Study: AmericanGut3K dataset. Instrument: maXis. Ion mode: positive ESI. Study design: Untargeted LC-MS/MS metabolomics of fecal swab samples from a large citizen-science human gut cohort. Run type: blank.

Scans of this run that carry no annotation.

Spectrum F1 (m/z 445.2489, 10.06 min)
107.9648 281, 156.0668 201, 240.9351 221, 399.2352 892, 400.2348 369, 414.8651 201, 430.0554 201, 439.2059 255, 443.2705 389, 443.3000 999

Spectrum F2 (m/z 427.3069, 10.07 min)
90.9759 288, 208.9099 73, 241.0520 43, 263.0142 47, 318.2253 66, 380.0725 52, 387.0218 52, 425.2732 58, 425.3135 50, 427.3017 999

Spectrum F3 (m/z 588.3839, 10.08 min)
157.1238 163, 164.0417 149, 210.0902 159, 214.1578 163, 216.9254 149, 226.9592 154, 352.7970 182, 476.0117 173, 586.0554 216, 588.3907 999

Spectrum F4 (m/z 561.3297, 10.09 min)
222.9770 54, 226.9527 55, 282.2790 128, 310.3128 118, 415.2311 50, 461.3830 53, 516.3263 82, 559.3806 779, 559.5166 549, 561.3220 999

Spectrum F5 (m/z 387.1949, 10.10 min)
121.0628 37, 218.9153 36, 264.0784 43, 338.3411 43, 341.1458 37, 341.1817 40, 384.2222 47, 385.2553 224, 385.2934 145, 387.2002 999

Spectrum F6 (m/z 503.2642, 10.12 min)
90.9761 333, 213.1256 290, 307.1968 283, 357.1973 319, 433.0104 340, 457.2719 446, 458.2708 283, 458.3041 375, 501.3467 999, 501.3688 864

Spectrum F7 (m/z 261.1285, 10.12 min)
90.9778 151, 203.1441 58, 243.8843 49, 261.1322 999

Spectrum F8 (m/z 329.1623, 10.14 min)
90.9773 269, 158.9664 137, 236.9058 64, 263.8902 81, 282.9243 88, 283.1563 134, 309.1936 78, 310.3244 66, 327.2088 88, 329.1592 999

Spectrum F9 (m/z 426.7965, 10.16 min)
90.9766 999, 190.9690 161, 226.0611 213, 245.7420 251, 252.8287 161, 321.2254 168, 353.2477 200, 379.1678 239, 384.9655 245, 424.1949 168

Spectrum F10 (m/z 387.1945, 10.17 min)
133.0870 27, 184.8954 32, 257.1504 25, 284.1480 26, 342.2058 48, 344.9897 33, 384.2964 40, 384.9646 27, 385.2591 313, 387.1995 999

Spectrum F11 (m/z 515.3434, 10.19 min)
80.9077 437, 135.1052 500, 176.0319 671, 190.9148 546, 270.9778 421, 297.1432 421, 450.9777 500, 469.3040 999, 512.3582 609, 513.3384 484

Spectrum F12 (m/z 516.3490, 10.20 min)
90.9780 799, 101.0708 624, 115.9569 624, 190.9099 675, 312.0387 775, 346.9323 650, 352.8538 949, 449.0030 999, 474.9886 650, 477.0087 949

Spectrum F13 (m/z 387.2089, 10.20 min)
80.9507 141, 82.9472 135, 87.0558 120, 158.9726 92, 189.0096 92, 218.9228 92, 341.1893 449, 342.1920 141, 368.9482 101, 385.2575 999

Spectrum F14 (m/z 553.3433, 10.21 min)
133.0880 123, 190.8961 111, 216.9233 107, 296.2574 123, 406.8115 120, 446.0965 114, 550.6164 123, 551.3563 120, 551.6320 250, 553.3476 999

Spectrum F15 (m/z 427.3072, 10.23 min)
90.9767 55, 121.1011 34, 173.0195 28, 190.9008 43, 205.0500 39, 290.1225 44, 365.1634 46, 384.9680 36, 387.0518 36, 427.3046 999

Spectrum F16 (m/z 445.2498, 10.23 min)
80.9469 347, 107.9651 432, 270.0860 131, 278.2028 135, 309.9947 127, 390.3338 123, 399.2336 398, 424.3408 123, 443.2961 999, 443.3330 982

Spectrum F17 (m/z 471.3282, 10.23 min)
93.0711 35, 140.9066 39, 177.1661 32, 189.9675 34, 213.1158 55, 239.0912 35, 353.2707 40, 468.2585 62, 468.4171 43, 471.3282 999

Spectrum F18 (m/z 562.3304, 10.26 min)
282.2662 97, 283.2799 123, 310.3115 108, 447.9431 104, 515.3229 248, 559.3799 999, 559.5208 742, 560.3925 494, 560.5228 384, 562.3297 483

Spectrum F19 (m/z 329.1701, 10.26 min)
83.0854 690, 90.9758 999, 158.9691 500, 162.9945 880, 188.0824 547, 259.0869 761, 269.0568 476, 283.1475 476, 284.1553 595, 327.1601 476

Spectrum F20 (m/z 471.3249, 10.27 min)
90.9770 73, 178.0061 43, 190.8999 41, 345.2016 39, 369.8060 43, 401.0047 48, 468.4287 41, 469.2110 59, 469.4453 70, 471.3292 999

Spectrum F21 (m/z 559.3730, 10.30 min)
87.0468 40, 178.0966 41, 330.8405 74, 457.2746 59, 469.3351 40, 515.3184 85, 516.3295 38, 520.7460 42, 557.4101 46, 559.3810 999

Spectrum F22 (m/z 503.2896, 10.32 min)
123.0468 38, 212.0914 32, 224.1846 31, 437.1895 67, 442.9583 49, 457.2755 150, 500.3642 60, 501.3499 43, 501.3868 66, 503.2841 999

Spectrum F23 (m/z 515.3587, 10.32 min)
87.0436 44, 90.0602 44, 101.0403 39, 225.0420 45, 283.2651 42, 376.0066 44, 378.9964 44, 469.3217 84, 480.5829 42, 515.3555 999

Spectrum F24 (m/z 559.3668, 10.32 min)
87.0441 814, 90.9776 666, 99.0788 573, 162.9970 592, 183.0650 629, 329.2034 647, 390.9625 610, 403.2552 629, 515.3156 999, 557.4374 610

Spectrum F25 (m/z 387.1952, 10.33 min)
82.9449 55, 168.0736 35, 175.1034 42, 252.9666 32, 283.1507 57, 341.1964 67, 342.1949 67, 385.2566 389, 385.3023 59, 387.1976 999

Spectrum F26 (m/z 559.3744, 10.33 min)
203.1342 47, 226.9501 65, 262.9209 51, 337.1352 50, 386.1183 51, 515.3130 196, 516.3292 47, 556.3773 82, 557.3694 57, 559.3818 999

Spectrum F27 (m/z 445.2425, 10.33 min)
151.1502 43, 274.1149 40, 341.1924 45, 352.6599 55, 354.1878 57, 381.6931 58, 399.2392 172, 443.3019 157, 443.3372 253, 445.2404 999

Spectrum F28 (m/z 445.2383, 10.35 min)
107.9664 86, 174.0541 47, 315.8719 45, 319.3855 64, 342.1992 55, 399.2348 186, 442.9807 64, 443.2976 100, 443.3426 140, 445.2397 999

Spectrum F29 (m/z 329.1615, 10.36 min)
79.0568 373, 89.0580 346, 90.9766 999, 149.1301 386, 158.9585 360, 206.0962 426, 243.1372 360, 265.2528 346, 283.1505 892, 327.2233 506

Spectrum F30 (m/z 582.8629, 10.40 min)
190.8978 431, 245.0396 339, 311.9453 440, 414.9569 330, 531.3185 312, 537.5386 999, 538.5378 614, 559.3785 632, 581.2805 816, 581.3499 330

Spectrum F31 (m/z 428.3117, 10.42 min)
80.9507 194, 90.9772 266, 135.0781 133, 179.1063 121, 226.0643 157, 260.0699 315, 290.9626 157, 307.1957 157, 359.0068 157, 428.3069 999

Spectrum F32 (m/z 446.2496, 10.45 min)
154.9868 194, 216.0929 187, 341.1976 326, 399.2390 555, 400.2511 208, 404.9813 215, 443.3391 576, 444.3269 416, 444.3716 201, 446.2439 999

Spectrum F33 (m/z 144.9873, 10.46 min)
121.9658 999, 123.9614 66, 131.9607 466

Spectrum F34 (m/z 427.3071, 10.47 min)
90.9769 85, 134.9947 29, 169.0486 34, 221.7721 32, 272.9613 39, 401.9571 33, 410.9989 38, 424.3944 28, 425.5108 39, 427.3031 999

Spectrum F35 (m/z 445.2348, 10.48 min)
279.1248 39, 299.1488 32, 341.1930 41, 353.1917 39, 390.2190 36, 390.9450 33, 399.2415 101, 443.3079 132, 443.3379 88, 445.2402 999

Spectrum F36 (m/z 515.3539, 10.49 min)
158.9822 30, 160.9676 32, 187.9904 32, 293.9707 36, 371.2362 38, 382.8177 30, 472.5030 33, 474.9639 36, 513.4088 40, 515.3526 999

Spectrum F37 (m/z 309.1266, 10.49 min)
82.9431 940, 90.9747 588, 140.9754 793, 172.9886 852, 222.9716 793, 239.1499 558, 240.0133 705, 251.0426 999, 307.0992 999, 307.1404 646

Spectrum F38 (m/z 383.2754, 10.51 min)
80.9470 57, 87.0420 106, 90.9765 106, 125.1317 59, 165.0932 59, 252.9568 71, 315.9057 57, 338.3489 71, 381.1998 65, 383.2739 999
